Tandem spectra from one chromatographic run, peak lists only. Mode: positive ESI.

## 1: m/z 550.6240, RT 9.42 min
```
550.625:100,
492.541:14,
144.114:13,
354.299:12,
340.088:11,
146.956:11,
309.266:10,
169.161:10,
267.152:10,
514.497:10,
511.575:10,
296.332:10,
328.293:9,
252.268:9,
277.216:9,
427.333:9,
475.442:9,
325.357:9
```

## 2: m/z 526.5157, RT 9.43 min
```
270.276:100,
526.522:91,
283.263:74,
524.570:30,
284.262:28,
383.187:14,
506.556:14,
298.300:13,
507.568:13,
524.172:13,
145.120:12,
191.181:12,
523.592:12,
260.158:12,
285.280:12,
185.128:12,
143.104:12,
265.171:12
```

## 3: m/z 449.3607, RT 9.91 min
```
447.339:100,
352.197:91,
109.100:87,
365.386:82,
147.120:79,
375.212:77,
383.233:77,
447.432:71,
288.318:70,
447.393:69,
111.092:68,
405.370:68,
337.236:64,
118.972:63,
261.081:62,
389.394:62,
449.361:62,
192.109:60
```

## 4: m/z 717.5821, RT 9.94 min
```
184.075:100,
264.272:39,
518.492:17,
537.513:17,
438.499:16,
536.505:15,
265.273:15,
578.533:13,
520.497:13,
282.277:13,
47.908:11,
137.877:11,
210.248:11,
107.071:11,
166.125:10,
698.546:10,
715.385:10,
431.393:10
```

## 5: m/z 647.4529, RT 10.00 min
```
262.248:100,
282.276:81,
151.149:58,
264.271:53,
430.450:49,
589.481:49,
587.442:48,
165.164:45,
588.417:44,
387.180:43,
263.194:42,
208.137:41,
137.133:40,
250.262:39,
280.264:38,
389.240:38,
587.605:38,
644.600:38
```

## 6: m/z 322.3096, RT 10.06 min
```
322.311:100,
294.132:11,
236.244:11,
111.071:10,
276.236:10,
175.097:10,
176.100:9,
177.086:9,
107.081:9,
140.954:9,
135.083:8,
159.119:8,
264.099:8,
123.119:8,
212.125:7,
240.119:7,
283.318:7,
306.147:7
```

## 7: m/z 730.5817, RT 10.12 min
```
184.074:100,
264.270:42,
339.288:32,
532.510:20,
533.508:18,
728.499:16,
265.268:14,
588.536:14,
550.518:13,
252.269:12,
185.076:11,
286.276:11,
587.548:11,
247.293:10,
111.858:9,
210.155:9,
121.089:9,
551.526:9
```

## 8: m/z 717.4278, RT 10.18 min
```
497.281:100,
498.284:29,
717.432:28,
184.073:28,
193.157:10,
515.288:7,
124.085:7,
499.285:7,
605.549:7,
419.238:6,
151.111:6,
575.503:5,
578.521:5,
500.277:5,
537.504:5,
411.832:4,
221.161:4,
314.276:4
```

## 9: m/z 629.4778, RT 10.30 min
```
629.479:100,
627.558:16,
317.212:14,
241.106:13,
627.421:13,
181.133:12,
238.966:11,
151.101:10,
84.971:10,
133.094:10,
224.128:10,
270.243:10,
365.216:10,
559.494:10,
294.228:10,
318.215:10,
371.242:10,
230.258:9
```

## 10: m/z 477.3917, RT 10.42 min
```
415.392:100,
228.230:85,
477.397:84,
208.131:79,
475.370:69,
358.116:61,
254.259:57,
166.096:55,
256.268:54,
284.297:54,
417.428:50,
417.392:50,
243.243:48,
305.246:48,
264.260:46,
375.366:46,
242.291:45,
270.269:45
```

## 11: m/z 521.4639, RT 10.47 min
```
264.265:100,
479.416:58,
504.510:41,
521.463:38,
282.315:35,
282.276:31,
268.304:30,
102.086:29,
480.418:29,
265.268:29,
506.523:26,
480.212:24,
124.085:23,
272.303:23,
270.324:22,
222.154:22,
263.719:22,
256.258:22
```

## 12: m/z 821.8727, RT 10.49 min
```
536.579:100,
537.580:41,
538.584:28,
286.178:18,
184.074:16,
467.537:15,
819.575:15,
500.033:10,
817.606:10,
536.641:10,
130.100:9,
258.279:9,
535.534:9,
455.833:9,
151.149:9,
135.078:9,
255.229:9,
259.239:9
```

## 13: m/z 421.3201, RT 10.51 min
```
421.322:100,
253.111:13,
419.292:13,
206.073:12,
70.051:11,
120.964:11,
351.270:11,
331.311:11,
335.168:11,
364.305:11,
208.093:10,
224.079:10,
373.264:10,
416.460:10,
193.120:9,
390.471:9,
169.073:9,
181.077:9
```

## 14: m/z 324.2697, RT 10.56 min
```
324.270:100,
134.027:15,
267.133:15,
264.922:14,
93.059:14,
209.080:13,
124.086:13,
181.152:13,
255.117:13,
136.120:13,
279.129:13,
126.042:12,
283.115:12,
161.044:11,
113.025:11,
286.302:11,
217.132:10,
204.177:10
```

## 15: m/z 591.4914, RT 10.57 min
```
591.493:100,
531.474:31,
532.479:27,
589.448:24,
529.410:23,
529.451:14,
310.300:13,
530.456:11,
588.481:10,
530.424:9,
530.083:8,
589.580:8,
327.354:7,
588.540:6,
132.094:6,
133.083:6,
165.098:6,
492.552:6
```

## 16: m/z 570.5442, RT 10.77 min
```
311.293:100,
312.299:35,
282.311:22,
570.551:19,
122.079:16,
382.410:13,
396.418:12,
300.286:11,
412.446:11,
111.118:10,
201.164:10,
388.349:10,
311.223:9,
395.412:9,
530.394:9,
260.248:9,
410.425:9,
478.503:9
```

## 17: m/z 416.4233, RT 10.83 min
```
416.424:100,
371.287:9,
162.996:9,
221.115:8,
106.061:7,
141.128:7,
375.181:7,
142.167:7,
304.216:7,
251.127:6,
219.036:6,
199.898:6,
302.187:6,
216.926:6,
212.246:5,
277.264:5,
314.212:5,
369.256:5
```

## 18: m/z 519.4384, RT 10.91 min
```
504.514:100,
517.535:87,
256.271:56,
480.549:56,
242.287:55,
162.099:53,
284.298:53,
460.421:47,
461.316:47,
109.102:47,
139.114:46,
259.128:46,
270.280:45,
269.145:44,
332.275:41,
282.280:40,
397.377:40,
148.047:40
```

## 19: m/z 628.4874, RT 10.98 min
```
560.498:100,
561.502:47,
135.097:14,
571.474:13,
313.273:12,
562.510:11,
153.167:10,
234.238:9,
350.244:9,
319.241:9,
466.527:9,
371.244:9,
165.088:8,
317.203:8,
203.145:8,
125.131:8,
237.213:8,
363.313:8
```

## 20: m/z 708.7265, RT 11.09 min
```
663.654:100,
607.575:76,
551.500:66,
608.581:56,
609.587:34,
664.670:30,
705.784:29,
495.420:24,
706.788:19,
133.126:16,
640.699:16,
639.692:15,
247.290:14,
665.744:14,
706.744:13,
312.994:12,
670.472:11,
125.043:11
```

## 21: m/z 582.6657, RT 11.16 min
```
582.664:100,
311.337:65,
298.355:28,
261.221:19,
112.135:19,
97.114:18,
299.357:17,
96.938:17,
255.314:16,
579.436:14,
111.131:14,
279.324:14,
385.443:14,
521.732:14,
174.166:14,
132.122:13,
251.176:13,
340.369:13
```

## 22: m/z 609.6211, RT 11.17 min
```
609.619:100,
97.114:16,
521.669:15,
606.655:14,
365.275:14,
235.140:13,
416.392:13,
479.349:13,
600.375:13,
546.670:12,
124.107:12,
592.718:12,
301.029:12,
335.185:12,
111.132:11,
554.731:11,
336.351:11,
516.605:11
```

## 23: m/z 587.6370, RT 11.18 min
```
308.337:100,
306.322:58,
325.368:51,
323.349:42,
305.331:22,
307.355:21,
109.125:18,
584.600:16,
529.546:14,
165.135:13,
259.134:13,
309.356:12,
133.111:11,
479.962:10,
306.383:10,
585.689:9,
248.289:9,
281.351:9
```

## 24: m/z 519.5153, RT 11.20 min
```
264.307:100,
265.307:19,
517.550:14,
517.371:12,
208.118:10,
358.322:10,
222.079:10,
151.176:9,
256.311:9,
270.328:9,
114.107:9,
283.321:9,
353.390:8,
482.199:8,
109.114:8,
122.110:8,
266.306:8,
142.154:7
```

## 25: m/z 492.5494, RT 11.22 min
```
492.550:100,
490.524:78,
268.309:71,
254.273:67,
282.315:63,
464.525:57,
295.066:55,
296.337:49,
272.285:47,
284.293:44,
212.231:42,
226.257:41,
281.183:40,
409.187:40,
347.252:39,
437.842:39,
205.002:38,
124.091:36
```

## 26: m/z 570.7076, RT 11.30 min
```
311.382:100,
312.385:29,
388.452:11,
283.345:11,
567.667:10,
104.101:10,
568.726:8,
135.125:7,
385.473:6,
111.148:6,
333.305:6,
284.337:6,
259.240:6,
354.247:5,
273.249:5,
519.722:5,
124.112:5,
301.230:5
```

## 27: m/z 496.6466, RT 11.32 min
```
494.665:100,
254.308:23,
256.321:17,
284.346:14,
273.319:13,
242.298:12,
176.099:11,
111.144:10,
365.022:10,
493.357:10,
195.244:10,
458.495:9,
284.322:9,
228.272:9,
398.449:9,
483.044:9,
259.908:9,
358.342:9
```

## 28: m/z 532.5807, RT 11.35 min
```
532.581:100,
270.329:15,
262.274:13,
97.073:13,
274.205:12,
305.214:12,
417.154:11,
431.423:11,
209.135:11,
276.256:10,
425.474:10,
492.578:10,
530.495:10,
112.122:10,
268.322:10,
473.466:10,
466.511:10,
473.431:10
```

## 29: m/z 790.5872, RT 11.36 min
```
184.085:100,
510.593:28,
164.019:20,
675.653:20,
790.587:19,
522.578:16,
646.598:16,
672.667:15,
279.112:14,
487.347:13,
539.638:13,
420.193:13,
158.971:13,
255.233:12,
132.107:12,
464.229:12,
511.600:12,
666.538:12
```

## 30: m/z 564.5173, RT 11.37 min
```
564.518:100,
562.528:29,
282.283:25,
311.296:22,
522.559:21,
98.942:16,
254.288:15,
534.630:15,
337.214:15,
284.285:14,
255.220:13,
561.516:13,
562.380:13,
562.634:13,
136.945:13,
208.171:13,
295.155:13,
296.335:13
```

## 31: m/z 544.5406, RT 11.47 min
```
544.548:100,
285.298:35,
542.559:31,
256.260:29,
541.543:27,
267.289:25,
523.522:24,
541.593:19,
257.269:19,
485.421:19,
164.116:15,
181.094:15,
197.840:15,
422.437:15,
542.482:14,
315.251:14,
101.061:14,
256.994:13
```

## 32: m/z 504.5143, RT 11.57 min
```
504.508:100,
377.383:26,
411.290:25,
284.315:22,
501.370:21,
228.223:20,
384.474:20,
501.479:20,
249.225:19,
280.310:19,
179.101:19,
501.521:18,
458.406:18,
490.543:18,
233.092:17,
223.212:16,
256.265:16,
502.510:16
```

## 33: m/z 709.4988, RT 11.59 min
```
641.515:100,
642.528:50,
510.561:30,
255.235:20,
574.511:19,
643.515:16,
511.565:15,
186.128:15,
109.102:14,
136.095:14,
644.541:14,
575.527:13,
289.027:13,
255.265:12,
284.261:12,
464.508:12,
642.640:12,
707.602:12
```

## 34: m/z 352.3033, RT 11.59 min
```
352.304:100,
134.998:15,
211.110:15,
97.073:14,
201.134:13,
312.991:13,
117.068:12,
254.138:12,
124.078:11,
191.119:11,
149.063:10,
206.017:10,
325.126:9,
188.179:9,
295.173:9,
113.025:8,
125.096:8,
166.068:8
```

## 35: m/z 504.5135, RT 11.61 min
```
501.521:100,
502.521:59,
165.112:57,
272.188:52,
161.134:51,
457.414:48,
140.148:44,
256.262:44,
502.387:43,
180.186:42,
225.117:41,
362.349:41,
474.471:40,
163.034:39,
98.106:39,
284.297:39,
321.345:39,
501.371:35
```

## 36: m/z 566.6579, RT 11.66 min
```
311.347:100,
566.659:72,
564.611:28,
282.318:28,
283.311:26,
267.306:22,
563.626:21,
300.338:20,
564.706:17,
270.241:15,
563.543:15,
300.294:15,
354.388:15,
269.187:14,
193.106:14,
297.322:14,
97.081:13,
312.351:13
```

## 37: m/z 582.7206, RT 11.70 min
```
582.721:100,
311.368:65,
312.375:12,
316.385:12,
314.382:10,
580.488:9,
221.211:9,
544.656:8,
580.696:8,
177.151:8,
283.786:8,
526.848:7,
287.162:7,
182.916:7,
297.347:7,
541.375:6,
372.457:6,
129.163:6
```

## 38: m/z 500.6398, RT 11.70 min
```
497.696:100,
498.698:53,
429.358:14,
326.208:13,
329.310:12,
138.162:12,
291.270:11,
328.373:11,
457.470:11,
402.345:11,
497.500:11,
357.370:10,
163.029:10,
327.153:10,
453.451:10,
321.325:9,
421.440:9,
113.122:9
```

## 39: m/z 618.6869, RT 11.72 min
```
618.690:100,
559.583:59,
616.670:40,
558.622:34,
221.177:33,
283.301:30,
306.355:29,
539.653:29,
349.330:29,
57.987:28,
124.109:28,
111.110:28,
458.036:28,
283.222:27,
307.278:27,
165.195:27,
138.121:27,
348.365:27
```

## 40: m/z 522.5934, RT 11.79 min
```
522.592:100,
502.500:23,
282.317:20,
268.293:15,
520.585:13,
280.260:13,
506.566:11,
254.284:11,
239.239:10,
298.313:10,
272.293:10,
398.945:8,
393.181:7,
507.573:7,
190.093:6,
264.270:6,
416.403:6,
132.102:6
```

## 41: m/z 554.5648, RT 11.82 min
```
554.565:100,
495.567:34,
254.286:30,
494.575:29,
282.317:28,
510.569:28,
534.570:27,
264.274:24,
282.281:21,
266.273:19,
496.566:18,
265.276:17,
511.568:17,
268.298:15,
492.549:15,
307.108:14,
551.574:14,
270.314:13
```

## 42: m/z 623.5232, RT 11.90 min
```
623.524:100,
132.099:32,
109.102:25,
620.527:25,
510.540:23,
511.589:19,
446.110:19,
100.072:17,
242.215:17,
258.227:17,
298.299:16,
363.345:15,
111.121:15,
269.309:15,
112.056:14,
537.401:14,
610.731:14,
161.053:14
```

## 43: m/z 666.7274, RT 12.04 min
```
264.305:100,
252.300:35,
253.308:29,
282.314:25,
631.714:25,
133.104:24,
283.300:20,
265.310:20,
292.350:19,
384.438:18,
664.713:17,
284.319:15,
611.624:15,
662.939:15,
95.100:14,
167.204:14,
213.150:13,
312.337:13
```

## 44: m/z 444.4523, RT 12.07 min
```
444.455:100,
124.101:12,
120.988:9,
396.357:9,
124.086:9,
232.748:9,
365.927:9,
359.175:8,
231.126:8,
268.294:8,
301.139:8,
385.217:8,
297.120:7,
442.394:7,
247.248:7,
360.332:7,
198.113:7,
401.208:7
```

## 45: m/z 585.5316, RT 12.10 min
```
585.528:100,
308.292:85,
325.320:41,
307.307:22,
582.581:15,
554.088:10,
298.309:10,
299.305:10,
583.602:8,
506.217:8,
527.487:8,
199.128:7,
247.742:7,
312.332:7,
583.828:7,
301.140:7,
540.361:7,
272.150:7
```

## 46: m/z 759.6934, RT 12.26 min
```
184.098:100,
759.691:27,
195.147:15,
531.592:13,
297.080:11,
757.569:11,
167.196:11,
111.131:10,
421.945:10,
436.416:10,
541.651:10,
755.950:10,
387.358:10,
124.102:10,
346.215:10,
661.713:10,
147.004:9,
127.168:9
```

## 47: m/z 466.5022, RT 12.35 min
```
466.500:100,
242.253:15,
369.207:11,
464.329:10,
214.255:9,
407.225:9,
242.277:9,
205.057:8,
436.830:8,
145.100:8,
277.291:8,
355.754:8,
226.264:8,
113.053:7,
436.112:7,
121.096:7,
167.161:7,
171.135:7
```

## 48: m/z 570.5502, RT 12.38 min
```
311.296:100,
312.297:49,
570.546:23,
282.276:14,
233.036:14,
244.846:14,
286.309:14,
165.094:13,
270.282:13,
402.307:13,
332.849:12,
227.126:12,
270.217:12,
568.501:12,
282.315:11,
283.263:11,
328.324:11,
124.087:11
```

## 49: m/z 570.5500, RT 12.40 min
```
311.295:100,
266.274:25,
513.460:22,
265.262:19,
312.296:19,
417.317:18,
124.124:17,
372.099:17,
568.589:15,
125.100:15,
310.312:15,
284.276:15,
524.574:15,
532.560:14,
307.196:14,
311.374:14,
495.231:14,
132.105:13
```

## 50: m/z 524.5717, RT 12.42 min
```
524.571:100,
522.564:24,
272.295:22,
282.312:21,
268.300:20,
254.283:13,
521.575:11,
238.252:10,
283.312:10,
506.558:10,
269.300:8,
208.218:8,
265.264:8,
507.550:7,
264.268:7,
122.105:7,
296.346:7,
286.299:7
```

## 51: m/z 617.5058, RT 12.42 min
```
617.512:100,
247.200:22,
559.516:20,
615.613:19,
353.353:16,
595.568:16,
176.101:15,
336.380:15,
148.984:15,
288.319:15,
306.286:15,
177.087:14,
282.272:14,
112.120:14,
242.284:13,
301.156:13,
323.292:13,
560.485:13
```

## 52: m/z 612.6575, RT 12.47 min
```
339.355:100,
577.619:93,
313.327:68,
336.382:64,
125.147:41,
571.785:39,
137.155:38,
579.641:37,
286.354:35,
610.732:35,
239.278:34,
594.694:34,
302.193:34,
181.186:33,
264.311:33,
127.146:33,
154.006:32,
266.332:32
```

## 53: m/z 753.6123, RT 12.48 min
```
617.615:100,
158.988:36,
511.656:20,
136.085:18,
125.157:16,
158.179:16,
364.339:15,
177.007:15,
238.176:14,
176.180:14,
111.133:14,
591.605:14,
617.717:14,
132.130:13,
163.026:12,
562.016:12,
619.617:12,
264.317:12
```

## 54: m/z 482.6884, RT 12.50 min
```
480.715:100,
438.501:55,
273.321:50,
167.124:50,
295.209:47,
321.248:47,
464.685:47,
218.267:44,
123.087:41,
151.156:41,
223.138:40,
237.194:40,
285.077:40,
480.444:40,
350.685:39,
383.457:38,
124.012:36,
151.197:35
```

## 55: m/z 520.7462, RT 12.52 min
```
520.751:100,
518.710:18,
506.736:16,
47.960:16,
124.126:16,
464.683:16,
149.174:15,
518.590:14,
97.110:13,
416.300:13,
135.159:13,
370.071:13,
492.891:12,
518.461:12,
333.297:11,
155.170:11,
470.349:10,
131.076:10
```

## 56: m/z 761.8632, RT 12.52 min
```
184.132:100,
761.862:48,
510.729:20,
185.135:19,
494.719:16,
759.815:14,
124.132:12,
313.274:12,
511.739:11,
97.106:11,
249.274:10,
591.716:10,
147.033:9,
617.713:9,
645.754:9,
145.065:9,
644.718:9,
482.700:9
```

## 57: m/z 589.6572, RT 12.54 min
```
308.343:100,
309.350:26,
307.357:26,
587.591:22,
325.370:21,
586.629:18,
310.363:15,
125.960:15,
342.181:15,
96.105:14,
587.684:12,
286.345:11,
305.322:11,
324.353:11,
463.297:11,
127.130:11,
270.328:11,
312.362:11
```

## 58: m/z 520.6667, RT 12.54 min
```
520.668:100,
264.306:54,
252.308:37,
282.318:27,
97.090:25,
265.327:25,
518.684:25,
432.754:24,
483.470:24,
464.158:24,
159.003:24,
506.654:23,
124.106:22,
518.611:22,
184.140:21,
258.322:21,
337.056:21,
234.129:20
```

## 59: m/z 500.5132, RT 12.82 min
```
500.518:100,
497.547:70,
498.547:58,
479.530:19,
254.289:17,
270.316:16,
217.194:13,
460.445:12,
456.703:11,
255.292:11,
466.380:11,
273.285:11,
138.907:10,
110.061:10,
240.293:10,
455.366:10,
484.474:10,
240.265:10
```

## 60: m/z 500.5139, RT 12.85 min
```
498.550:100,
497.547:91,
500.520:74,
283.312:26,
479.537:23,
480.450:20,
291.271:18,
255.286:17,
205.108:17,
457.393:17,
253.160:16,
273.300:16,
381.075:16,
241.273:16,
259.293:16,
166.101:16,
254.284:16,
265.097:16
```

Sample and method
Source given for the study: Pseudomonas aeruginosa group
MS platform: maXis
Study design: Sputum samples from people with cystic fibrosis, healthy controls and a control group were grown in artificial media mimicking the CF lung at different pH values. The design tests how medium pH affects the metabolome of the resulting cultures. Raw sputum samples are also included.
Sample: setting: pH 5; health: cystic fibrosis; material: sputum culture in artificial CF medium
Data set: WinCF pH Experiments
